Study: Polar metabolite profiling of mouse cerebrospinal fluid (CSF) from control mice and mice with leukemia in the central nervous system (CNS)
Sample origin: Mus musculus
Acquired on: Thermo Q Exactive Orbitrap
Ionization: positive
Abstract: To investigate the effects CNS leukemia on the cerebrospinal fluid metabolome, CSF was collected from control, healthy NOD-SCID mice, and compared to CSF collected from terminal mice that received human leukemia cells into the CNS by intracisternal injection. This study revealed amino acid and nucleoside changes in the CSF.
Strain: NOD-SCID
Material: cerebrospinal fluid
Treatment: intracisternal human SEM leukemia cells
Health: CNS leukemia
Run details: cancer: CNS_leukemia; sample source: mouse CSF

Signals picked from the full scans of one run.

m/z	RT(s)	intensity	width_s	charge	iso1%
208.092	469	3.7e5	11	-	-
129.102	469	2.9e5	37	-	-
163.109	470	1.2e6	18	-	-
126.102	470	4.7e5	21	-	-
244.092	470	3.6e5	22	-	-
171.149	470	3.2e5	52	-	-
102.091	470	3.2e5	8	-	-
246.108	472	1.2e6	21	-	-
232.128	472	7.7e5	22	-	-
162.095	472	4.9e5	16	-	-
217.154	472	4.2e5	16	-	-
172.108	472	3.1e5	21	-	-
162.107	473	2.1e6	11	-	-
89.034	473	7.6e5	17	-	-
318.117	473	7.3e5	49	-	-
143.034	475	2.3e6	21	-	-
178.107	475	3.3e5	11	-	-
235.128	475	3.2e5	25	-	-
110.060	475	3.0e5	10	-	-
303.089	475	3.0e5	18	-	-
218.102	475	2.8e5	25	-	-
379.086	475	2.6e5	11	-	-
312.118	475	2.5e5	24	-	-
117.138	475	2.4e5	8	-	-
408.149	476	2.8e5	38	-	-
357.091	476	2.3e5	17	-	-
328.113	476	2.1e5	11	-	-
306.117	478	1.1e6	79	-	-
144.102	478	9.9e5	19	-	-
218.085	478	7.1e5	32	-	-
246.144	478	5.1e5	21	-	-
269.076	478	5.1e5	91	-	-
135.076	478	5.0e5	35	-	-
109.076	478	4.5e5	38	-	-
345.092	478	4.1e5	29	-	-
428.274	478	3.7e5	52	-	-
145.133	478	2.9e5	10	-	-
434.128	478	2.8e5	45	-	-
110.023	478	2.5e5	24	-	-
290.159	480	5.9e5	24	-	-
194.084	480	5.8e5	107	-	-
341.154	480	4.3e5	21	-	-
273.118	480	4.1e5	30	-	-
236.013	480	3.4e5	27	-	-
240.107	480	2.7e5	22	-	-
388.086	480	2.6e5	17	-	-
436.144	480	2.5e5	24	-	-
629.008	481	1.8e6	17	1	29
230.027	481	1.3e6	35	-	-
203.139	481	1.3e6	21	-	-
253.102	481	1.0e6	32	-	-
296.072	481	6.3e5	35	-	-
218.113	481	5.4e5	22	-	-
154.097	481	3.2e5	14	-	-
314.134	481	3.1e5	16	-	-
363.139	481	2.8e5	24	-	-
193.060	481	2.5e5	27	-	-
361.075	481	2.4e5	10	-	-
254.065	483	1.1e6	24	-	-
299.123	483	8.4e5	22	-	-
208.045	483	8.0e5	33	-	-
164.066	483	5.6e5	40	-	-
317.047	483	5.1e5	24	-	-
105.104	483	5.1e5	17	-	-
424.144	483	3.6e5	24	-	-
147.029	483	3.4e5	38	-	-
112.075	483	3.2e5	21	-	-
396.149	483	2.9e5	29	-	-
438.123	483	2.1e5	16	-	-
265.111	484	1.9e6	33	-	-
182.100	484	1.1e6	24	-	-
104.110	484	6.8e5	17	-	-
123.040	484	6.4e5	62	-	-
190.034	484	5.7e5	41	-	-
318.128	484	5.0e5	25	-	-
279.100	484	4.7e5	13	-	-
104.135	484	3.7e5	13	-	-
339.138	486	9.0e5	30	-	-
258.108	486	6.7e5	17	-	-
188.103	486	4.9e5	30	-	-
232.100	486	3.2e5	29	-	-
351.043	488	4.4e5	8	-	-
374.118	488	3.4e5	19	-	-
172.024	488	3.0e5	16	-	-
329.061	489	2.2e6	13	1	17
230.113	489	2.0e6	46	-	-
104.110	489	9.7e5	14	-	-
194.056	489	8.6e5	13	-	-
104.079	489	4.2e5	17	-	-
204.105	489	3.7e5	25	-	-
249.079	489	3.4e5	21	-	-
408.179	491	1.1e6	19	-	-
389.118	491	1.0e6	30	-	-
398.129	491	9.9e5	14	-	-
194.066	491	5.5e5	27	-	-
342.081	491	5.0e5	64	-	-
312.091	491	4.0e5	37	-	-
253.081	491	3.2e5	25	-	-
230.102	491	3.1e5	17	-	-
368.154	491	3.0e5	21	-	-
